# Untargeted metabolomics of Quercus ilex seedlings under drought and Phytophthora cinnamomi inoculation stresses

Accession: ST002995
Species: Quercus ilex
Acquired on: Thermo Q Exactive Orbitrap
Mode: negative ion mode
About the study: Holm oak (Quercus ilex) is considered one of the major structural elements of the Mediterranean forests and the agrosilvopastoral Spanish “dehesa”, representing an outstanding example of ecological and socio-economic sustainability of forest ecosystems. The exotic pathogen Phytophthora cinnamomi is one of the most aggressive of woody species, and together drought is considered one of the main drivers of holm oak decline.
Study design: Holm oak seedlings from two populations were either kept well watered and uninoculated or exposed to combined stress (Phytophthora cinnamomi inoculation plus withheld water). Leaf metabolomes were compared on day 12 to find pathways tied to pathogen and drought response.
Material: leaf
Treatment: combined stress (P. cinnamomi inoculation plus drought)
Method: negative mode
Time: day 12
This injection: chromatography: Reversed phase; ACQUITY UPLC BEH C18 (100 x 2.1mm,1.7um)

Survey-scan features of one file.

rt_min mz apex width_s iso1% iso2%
6.02 583.1664 1.7e6 4 28 34
6.02 393.1555 1.4e6 3 26 -
6.03 112.9817 2.7e6 15 - -
6.03 473.1301 1.4e6 3 23 -
6.03 405.1765 7.5e6 3 20 3
6.04 511.2395 3.6e6 8 22 -
6.04 497.2240 2.2e6 3 25 -
6.04 221.9467 2.0e6 83 - -
6.04 579.2274 1.1e6 8 26 -
6.04 423.2963 1.3e6 3 20 -
6.05 173.0818 2.0e6 3 9 -
6.05 131.0712 2.0e6 3 - -
6.05 417.1402 1.3e6 3 21 -
6.05 539.1743 7.6e6 3 27 -
6.05 435.1084 6.7e6 3 26 5
6.05 591.1507 5.8e6 3 35 10
6.05 525.2185 8.7e5 5 21 -
6.05 555.2253 8.4e5 2 31 -
6.05 523.1588 7.9e5 3 22 -
6.06 549.1013 3.4e6 3 30 8
6.06 537.2187 2.0e6 3 23 -
6.06 403.1608 1.6e6 3 24 -
6.06 331.1396 9.6e5 3 - -
6.06 433.1503 8.6e5 3 27 -
6.07 319.1396 6.8e6 3 13 3
6.07 547.1796 1.8e6 3 - -
6.07 563.1945 1.0e6 3 27 -
6.08 523.2391 3.5e6 5 27 6
6.08 519.1714 2.4e6 3 24 25
6.08 551.2134 1.2e6 3 30 -
6.08 491.1385 1.0e6 3 23 -
6.09 569.2236 1.1e6 3 31 -
6.09 447.1872 4.0e6 5 23 -
6.09 485.1794 1.7e6 3 21 -
6.09 503.1772 1.4e6 3 26 -
6.09 497.2032 8.4e5 3 24 43
6.10 503.1407 2.9e6 3 22 -
6.10 511.1452 1.4e6 3 30 -
6.10 515.1756 1.0e6 3 28 -
6.10 203.1289 9.1e5 3 - -
6.10 676.3958 7.8e5 3 43 -
6.10 696.3641 4.3e6 3 45 14
6.10 627.4085 2.2e6 3 38 -
6.10 515.0803 8.3e5 3 33 -
6.11 678.4055 6.8e6 3 39 8
6.11 600.3896 6.7e6 3 35 33
6.11 662.3899 2.8e6 3 34 8
6.11 393.1766 2.0e6 4 21 -
6.11 461.0726 1.8e6 3 24 -
6.11 635.2535 1.7e6 3 34 -
6.11 665.0910 9.1e5 3 40 35
6.11 112.9822 2.9e6 2 - -
6.11 413.1088 2.1e6 3 20 -
6.11 682.3484 2.0e6 3 41 13
6.11 651.0963 1.1e6 3 43 -
6.11 727.0916 1.0e6 3 40 -
6.11 665.2425 8.4e5 4 35 -
6.12 743.1076 6.6e6 3 36 11
6.12 214.1448 2.2e6 3 11 -
6.12 541.1746 8.6e5 3 34 -
6.12 537.2549 3.7e6 3 31 -
6.12 569.1846 1.5e6 3 27 -
6.13 461.1646 1.4e6 4 27 -
6.13 625.2131 8.0e5 2 25 -
6.13 601.2296 7.9e5 3 30 -
6.13 643.1303 1.3e6 3 39 -
6.13 565.2503 8.1e5 5 29 -
6.14 449.1093 9.1e5 3 24 -
6.14 413.1815 8.1e5 3 36 -
6.14 813.2974 3.4e6 3 47 14
6.14 110.9757 2.3e6 5 - -
6.14 603.2451 1.9e6 3 40 -
6.14 649.2502 1.5e6 3 37 15
6.14 495.2084 9.5e5 3 18 -
6.15 615.2268 6.2e6 3 33 -
6.15 441.1976 1.2e6 3 - -
6.15 605.1660 1.1e6 4 42 -
6.15 599.2114 1.1e6 3 22 -
6.15 567.0809 9.5e5 3 34 -
6.16 481.1352 6.9e6 3 27 6
6.16 435.1295 6.7e6 3 27 4
6.16 503.1172 2.0e6 3 25 -
6.16 515.0440 1.3e6 3 20 -
6.16 533.1063 1.2e6 3 25 -
6.16 423.2967 1.2e6 3 25 -
6.17 435.1871 1.7e6 8 24 -
6.17 361.1502 1.8e6 3 17 -
6.17 403.1146 1.6e6 3 19 -
6.18 389.1241 2.2e6 3 21 -
6.18 91.0036 5.4e6 5 - -
6.18 112.9821 3.2e6 8 - -
6.18 617.2237 2.6e6 3 45 9
6.18 403.1609 2.2e6 3 22 -
6.18 421.2807 2.0e6 3 27 -
6.18 639.2058 1.7e6 3 33 -
6.18 469.1932 1.5e6 2 25 -
6.18 157.0868 1.2e6 3 - -
6.18 669.1953 1.1e6 3 29 -
6.19 130.9440 6.2e6 2 - -
6.19 225.0768 4.6e6 3 14 -
